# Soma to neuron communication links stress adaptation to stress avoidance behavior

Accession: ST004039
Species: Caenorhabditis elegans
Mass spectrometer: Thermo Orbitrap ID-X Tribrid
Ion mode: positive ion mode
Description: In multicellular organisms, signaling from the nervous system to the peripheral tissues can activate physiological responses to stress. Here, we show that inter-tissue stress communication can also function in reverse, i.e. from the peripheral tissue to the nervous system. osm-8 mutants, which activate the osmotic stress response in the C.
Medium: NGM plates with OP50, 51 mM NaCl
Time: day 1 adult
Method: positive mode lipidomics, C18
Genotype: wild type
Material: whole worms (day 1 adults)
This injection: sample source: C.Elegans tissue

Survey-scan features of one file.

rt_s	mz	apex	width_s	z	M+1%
928	779.5933	3.5e5	6	1	58
928	829.6789	2.6e5	11	-	-
928	853.6505	2.0e5	8	-	-
930	720.5539	2.0e6	8	1	46
930	775.6323	8.4e5	8	1	45
930	815.6628	7.0e5	9	1	54
930	495.5136	5.4e5	6	-	-
930	477.5030	5.2e5	6	1	42
930	1448.1052	3.4e5	6	1	74
930	1482.1264	3.4e5	6	1	101
930	628.4994	3.1e5	12	-	-
930	901.7117	2.9e5	17	-	-
930	540.5715	2.7e5	6	-	-
930	1474.1214	1.9e5	8	1	74
932	1418.0950	4.1e5	6	1	101
933	584.5250	9.3e5	9	1	41
933	686.5719	9.1e5	6	1	45
933	786.6370	7.3e5	9	1	46
933	730.6555	4.0e5	6	1	41
933	589.4804	3.5e5	6	1	42
933	306.1912	2.7e5	26	-	-
933	712.5252	2.3e5	6	-	-
933	462.3061	2.0e5	27	-	-
933	422.2749	1.9e5	23	-	-
935	838.6323	1.0e6	8	1	53
935	840.6476	9.6e5	9	1	62
935	390.2487	3.8e5	24	-	-
935	709.5151	1.9e5	26	-	-
936	760.6215	2.3e6	9	1	50
936	784.5851	2.2e6	9	1	47
936	774.6009	1.1e6	9	1	48
936	418.2800	2.2e5	26	-	-
936	348.2381	2.1e5	27	-	-
938	796.5850	2.4e6	8	1	50
938	704.5590	2.0e6	8	1	46
938	766.5745	1.5e6	8	1	48
938	836.6136	8.4e5	12	1	58
938	758.6055	5.4e5	9	1	46
938	700.5515	4.6e5	9	1	45
938	688.6084	2.4e5	6	-	-
939	747.6013	2.4e6	8	1	42
939	768.5905	1.1e6	9	1	51
939	610.5407	1.0e6	9	1	39
939	346.2225	3.9e5	30	1	24
939	634.5408	2.9e5	8	1	39
939	334.2225	2.8e5	26	-	-
939	352.2331	2.6e5	21	-	-
939	478.3011	1.9e5	32	-	-
939	446.3112	1.9e5	26	-	-
939	714.6240	1.9e5	14	-	-
941	798.6371	1.9e6	9	1	52
941	756.5899	1.2e6	15	1	49
941	688.5876	4.7e5	8	1	49
941	364.2331	4.2e5	26	-	-
941	665.5118	3.8e5	8	1	46
941	478.3891	3.7e5	23	1	29
941	708.5117	3.7e5	26	-	-
941	350.2174	3.5e5	26	-	-
941	392.2280	3.4e5	33	-	-
941	408.2592	3.3e5	26	-	-
941	392.2645	2.6e5	23	-	-
941	436.2541	2.5e5	33	-	-
941	464.2854	2.5e5	26	-	-
941	332.2069	2.3e5	30	-	-
941	434.2749	2.1e5	29	-	-
942	677.5114	2.1e6	8	1	53
942	436.3421	1.4e6	27	1	28
942	852.6472	1.3e6	8	1	57
942	413.2662	5.5e5	20	-	-
942	406.2436	4.8e5	29	-	-
942	698.5718	4.7e5	6	-	-
942	744.5860	4.2e5	14	-	-
942	420.2593	3.7e5	29	1	21
942	448.2905	3.7e5	26	-	-
942	404.2643	3.3e5	29	-	-
942	750.5587	3.2e5	18	1	50
942	353.3049	2.5e5	6	-	-
942	432.2956	2.2e5	26	-	-
942	726.5667	1.9e5	14	-	-
944	764.5823	1.7e6	8	1	62
944	792.6128	7.0e5	6	1	45
944	969.7115	5.3e5	8	1	50
944	566.5508	2.5e5	6	-	-
944	693.4856	2.4e5	8	-	-
944	655.5299	2.2e5	6	-	-
944	713.5827	2.0e5	9	1	42
945	752.5560	1.2e6	9	1	43
945	817.6787	4.4e5	8	1	53
945	730.6081	4.0e5	6	-	-
945	805.6097	3.1e5	8	-	-
945	831.6946	2.8e5	8	1	51
945	598.5784	2.4e5	6	-	-
945	494.4931	2.3e5	6	-	-
947	636.5713	5.7e5	8	1	43
947	686.5928	4.8e5	8	1	45
947	619.5453	4.3e5	8	-	-
947	664.6027	3.6e5	6	-	-
947	778.5743	2.9e5	8	-	-
947	677.5981	2.6e5	5	-	-
947	1422.1257	2.3e5	6	1	92
948	596.5613	1.8e6	9	1	40
948	808.5849	1.4e6	6	1	50
948	720.5540	9.2e5	8	1	38
948	578.5506	8.8e5	9	1	37
948	826.6317	7.0e5	8	1	57
948	1439.1245	2.7e5	6	-	-
950	1492.1299	1.5e6	8	1	90
950	1446.1258	6.0e5	8	1	84
950	786.6011	5.8e5	8	1	54
950	768.5511	5.2e5	9	1	47
950	858.6238	3.0e5	8	1	62
950	1488.1353	3.0e5	6	1	101
950	1484.1419	2.9e5	11	1	78
950	860.6846	2.7e5	11	-	-
950	658.5618	2.2e5	11	1	65
950	780.5902	2.1e5	9	1	51
951	1462.1203	1.2e6	6	1	82
951	834.6693	6.9e5	8	1	46
951	1470.1261	5.2e5	6	1	110
951	544.4938	4.7e5	11	-	-
951	1433.1146	2.3e5	5	-	-
951	738.5407	2.2e5	11	1	68
953	784.5850	1.1e6	8	1	47
953	648.5564	1.1e6	18	1	44
953	844.6893	4.2e5	8	1	53
953	776.5566	2.8e5	6	-	-
954	872.6850	2.0e6	9	1	53
954	791.6636	1.3e6	9	1	51
954	773.6909	6.9e5	11	-	-
956	836.6137	1.0e6	9	1	43
956	760.6213	9.8e5	9	1	58
956	1489.2046	7.2e5	9	1	82
957	628.5876	2.2e6	8	1	41
957	831.7063	1.8e6	8	1	53
957	610.5408	1.2e6	8	1	35
959	852.6472	1.2e6	6	1	57
959	664.5878	6.0e5	8	1	52
959	641.5116	4.6e5	8	1	45
959	406.3037	2.4e5	8	2	52
959	1415.1605	2.4e5	9	-	-
959	807.6855	2.2e5	8	-	-
959	700.6448	2.2e5	11	-	-
960	766.5738	1.5e6	6	1	49
960	714.6247	8.5e5	6	-	-
962	764.5825	1.3e6	6	1	51
962	436.3422	1.3e6	9	-	-
962	433.4769	6.8e5	8	-	-
962	556.5666	6.8e5	6	-	-
962	796.5856	6.6e5	8	1	56
962	493.4981	5.8e5	6	1	43
962	670.6340	5.2e5	9	1	44
962	533.4905	5.0e5	6	-	-
962	792.6127	3.2e5	6	-	-
962	688.5511	2.6e5	6	-	-
962	414.2697	1.8e5	9	-	-
963	835.6899	1.4e6	8	1	52
963	598.5407	1.2e6	8	1	37
963	684.6138	6.8e5	6	1	45
963	761.6529	3.9e5	9	1	46
963	622.5771	3.2e5	6	1	38
963	348.2382	2.4e5	6	-	-
963	554.5506	2.0e5	6	-	-
963	603.4960	2.0e5	9	-	-
965	691.5846	2.1e6	8	1	46
965	759.6374	6.7e5	8	1	48
965	525.5607	5.9e5	6	-	-
965	672.6506	4.6e5	8	-	-
965	728.6765	2.3e5	6	-	-
965	304.1755	2.3e5	91	-	-
967	712.6452	1.8e6	8	1	52
967	756.7076	1.3e6	8	1	50
967	497.5293	1.3e6	8	1	33
967	1338.1984	7.8e5	6	-	-
967	461.5082	7.6e5	6	1	40
967	1360.1803	7.2e5	6	1	89
967	808.6272	7.1e5	9	1	56
967	770.7232	5.1e5	6	1	43
967	624.5929	3.9e5	8	-	-
967	1471.2274	2.7e5	6	-	-
967	742.6920	2.5e5	8	-	-
967	283.1541	2.1e5	120	-	-
967	267.1591	2.0e5	354	-	-
968	776.6162	2.5e6	9	1	50
968	825.6448	5.8e5	9	1	48
968	714.5671	3.7e5	8	-	-
968	1142.6452	3.0e5	9	1	83
970	800.6162	6.6e5	8	1	52
970	812.6527	4.2e5	8	1	59
970	1434.1233	3.4e5	6	1	81
970	1472.1416	3.1e5	6	-	-
970	738.5409	3.0e5	8	1	46
971	686.5718	1.7e6	9	1	48
971	624.5563	5.5e5	6	-	-
971	778.5717	1.9e5	12	-	-
973	840.6473	1.4e6	9	1	50
973	741.5544	1.0e6	8	-	-
973	341.3047	8.9e5	6	-	-
973	643.5297	6.5e5	6	1	49
973	701.5827	5.4e5	6	1	50
973	681.4846	5.3e5	8	1	38
973	1308.0341	4.9e5	6	-	-
973	615.4967	4.5e5	6	1	37
973	325.2737	4.4e5	8	-	-
973	1258.0184	4.1e5	6	1	79
973	638.5724	3.5e5	6	-	-
973	306.1912	2.3e5	37	-	-
973	464.2854	2.2e5	35	-	-
974	784.5849	6.2e5	6	1	49
974	790.5982	3.4e5	11	1	56
974	743.5528	2.9e5	9	-	-
976	672.6502	7.6e5	6	1	49
976	525.5606	6.4e5	6	-	-
976	676.5300	5.0e5	6	1	47
976	661.5870	4.6e5	8	-	-
976	655.6236	4.2e5	6	-	-
976	406.2436	4.1e5	35	1	21
976	507.5500	4.0e5	6	-	-
976	420.2593	3.8e5	37	-	-
976	404.2643	3.4e5	23	-	-
976	408.2591	3.2e5	14	-	-
976	794.5669	2.7e5	11	1	50
976	352.2330	2.2e5	24	-	-
976	462.3062	2.2e5	33	-	-
976	764.5556	2.0e5	9	-	-
976	478.3011	1.9e5	37	-	-
977	818.6712	1.4e6	8	1	50
977	951.7007	2.0e5	6	-	-
979	704.5591	1.5e6	8	1	47
979	800.6529	8.1e5	8	1	47
979	768.5906	4.5e5	9	1	54
979	575.5034	3.9e5	6	1	40
979	966.7719	3.9e5	6	-	-
979	857.6713	3.3e5	8	-	-
979	299.2579	2.4e5	6	-	-
979	770.6056	2.2e5	6	1	61
980	679.4308	2.0e6	6	1	44
980	790.6319	1.1e6	9	1	53
980	724.4889	8.7e5	6	1	48
980	852.6481	5.5e5	6	1	53
980	633.6159	5.4e5	6	1	38
980	690.6035	3.6e5	8	1	57
980	604.5784	3.4e5	5	-	-
980	667.5280	3.0e5	8	1	45
980	844.6417	2.6e5	5	-	-
980	346.3332	1.9e5	6	-	-
982	674.5718	2.3e6	6	1	52
982	1488.1729	1.7e6	6	1	87
982	766.5720	9.2e5	9	1	46
982	810.6008	8.3e5	8	1	58
982	886.7005	4.6e5	8	1	54
982	850.6293	3.7e5	9	1	58
982	702.6028	2.6e5	15	1	47
982	798.6373	2.1e5	6	1	56
983	1462.1574	1.4e6	6	1	90
983	860.6848	1.1e6	6	1	56
983	832.6901	7.9e5	6	1	49
983	824.6131	6.6e5	11	1	67
983	796.6188	4.6e5	8	1	53
983	1465.1685	2.0e5	5	-	-
985	740.5568	7.1e5	8	-	-
985	781.6092	6.3e5	6	1	54
985	1436.1418	6.2e5	6	1	97
985	761.6163	4.7e5	9	1	43
985	844.6540	2.7e5	8	-	-
985	1492.2061	1.9e5	6	1	100
986	787.6685	2.5e6	9	1	52
986	768.6133	1.2e6	8	1	55
986	448.2906	3.1e5	35	-	-
986	918.6810	3.1e5	9	1	69
986	745.5382	2.7e5	6	-	-
986	652.5879	2.5e5	6	-	-
986	766.5976	2.4e5	6	-	-
988	625.5597	8.6e5	8	1	24
988	750.5580	4.1e5	8	-	-
988	786.6006	3.7e5	9	-	-
988	629.5123	2.8e5	8	-	-
988	983.7274	2.5e5	6	-	-
988	446.2749	2.0e5	37	-	-
989	742.6559	4.1e5	6	-	-
989	648.5563	3.7e5	11	1	44
989	820.6985	2.9e5	6	-	-
991	511.5084	2.5e6	6	1	30
991	726.6241	2.3e6	6	1	48
991	822.6004	2.0e6	6	1	49
991	784.7022	1.6e6	6	1	51
991	1383.1835	1.6e6	6	1	93
991	580.5664	9.2e5	8	1	50
991	770.6518	7.9e5	8	1	57
991	890.6500	7.0e5	9	1	55
991	756.6709	7.0e5	6	1	48
991	562.5553	4.1e5	8	1	33
991	721.5374	3.9e5	6	-	-
991	433.4768	3.8e5	6	-	-
992	1413.1491	1.0e6	6	1	81
992	858.7026	9.5e5	6	1	68
992	840.6467	8.3e5	8	1	55
992	584.5249	7.7e5	6	-	-
992	1474.1569	6.9e5	6	1	115
992	664.5511	5.3e5	6	1	53
992	1487.1612	3.9e5	6	-	-
992	613.5962	2.7e5	6	-	-
994	1340.1445	1.4e6	6	1	78
994	1490.1515	9.7e5	6	1	66
994	702.5671	8.8e5	8	1	53
994	1271.0497	6.8e5	6	-	-
994	632.5590	6.6e5	9	1	38
994	730.6089	6.5e5	9	-	-
994	1222.3443	4.9e5	6	-	-
994	668.6304	4.8e5	6	-	-
994	655.6347	4.6e5	8	1	42
994	730.5188	4.5e5	6	-	-
994	697.6817	2.8e5	6	1	63
995	752.5560	1.9e6	11	1	46
995	790.6319	1.8e6	8	1	52
995	798.6004	1.3e6	8	1	45
995	770.6062	1.0e6	8	1	50
995	831.6944	8.9e5	9	1	48
995	820.6883	4.7e5	6	-	-
995	1482.1226	3.1e5	8	1	103
995	589.5550	2.4e5	9	-	-
995	462.2976	2.4e5	6	-	-
997	570.5457	1.7e6	8	1	49
997	768.5897	1.2e6	8	1	51
997	583.5407	8.8e5	6	-	-
997	568.5299	6.0e5	6	-	-
997	1337.0964	5.3e5	6	1	80
997	598.5406	4.4e5	8	-	-
997	786.2524	4.0e5	6	1	78
997	465.4665	3.7e5	6	-	-
997	854.6622	3.0e5	6	1	45
997	612.5941	2.9e5	9	-	-
997	728.5828	2.5e5	8	-	-
997	371.3155	2.1e5	21	-	-
998	629.5120	7.6e5	11	1	45
998	547.4697	7.5e5	8	-	-
998	652.5883	5.5e5	11	1	41
998	805.6791	4.1e5	8	1	56
998	714.5668	3.7e5	8	-	-
998	339.2891	3.4e5	11	1	27
998	626.5364	3.0e5	8	-	-
998	325.2736	3.0e5	8	-	-
998	607.5289	2.1e5	6	-	-
1000	413.2662	7.1e5	9	1	26
1000	866.6627	6.9e5	8	1	62
1000	1372.1702	5.8e5	6	1	62
1000	336.2017	3.6e5	207	-	-
1002	674.5717	1.6e6	8	1	47
1002	436.3421	1.6e6	11	1	27
1002	809.6506	7.3e5	8	1	53
1002	664.5852	7.1e5	6	1	47
1002	687.6609	5.2e5	6	-	-
1002	478.3891	4.9e5	11	1	31
1002	750.5582	3.4e5	11	-	-
1002	708.5115	3.3e5	11	-	-
1003	766.5979	2.2e6	6	1	47
1003	820.6986	2.0e6	6	1	27
1003	786.6007	1.7e6	8	1	53
1003	776.5799	1.4e6	9	1	46
1003	565.5667	1.2e6	8	1	42
1003	842.6627	8.9e5	8	1	60
1003	794.6292	8.0e5	6	1	50
1003	804.6114	7.5e5	8	1	51
1003	1024.7328	4.9e5	6	1	71
1003	610.6246	4.9e5	6	-	-
1003	817.6079	3.3e5	8	-	-
1003	810.6010	3.2e5	6	-	-
1003	408.2592	3.0e5	11	-	-
1003	623.6198	3.0e5	6	-	-
1003	833.6910	2.9e5	6	-	-
1003	781.5353	2.7e5	8	-	-
1003	771.5533	2.4e5	6	-	-
1003	782.6062	2.2e5	8	-	-
1005	746.6059	2.2e6	8	1	46
1005	540.5351	9.4e5	8	1	34
1005	589.5188	5.4e5	8	1	35
1005	807.6245	4.1e5	6	-	-
1005	716.5822	3.9e5	23	-	-
1005	688.5870	2.5e5	6	-	-
1005	782.5673	2.4e5	5	-	-
1006	849.7056	1.0e6	8	1	58
1008	1492.1674	1.2e6	6	1	97
1008	1488.1723	8.5e5	6	1	85
1008	732.6242	7.9e5	9	1	29
1008	662.5719	5.9e5	8	1	62
1008	706.5748	5.6e5	9	1	43
1008	782.6496	5.5e5	8	1	66
1008	878.6634	3.6e5	8	1	71
1008	845.7193	3.1e5	9	1	56
1008	869.6760	2.8e5	12	1	71
1009	786.6362	4.8e5	9	1	54
1009	833.7108	3.8e5	9	1	78
1009	762.6373	3.6e5	6	-	-
1009	777.6489	3.1e5	6	1	35
1009	591.5712	2.1e5	8	-	-
1009	1486.1559	1.9e5	9	1	95
1011	754.5717	1.2e6	11	1	61
1011	548.5038	4.4e5	8	1	32
1011	1462.1570	4.3e5	9	-	-
1011	817.6280	4.1e5	8	1	49
1011	874.7003	4.0e5	11	1	59
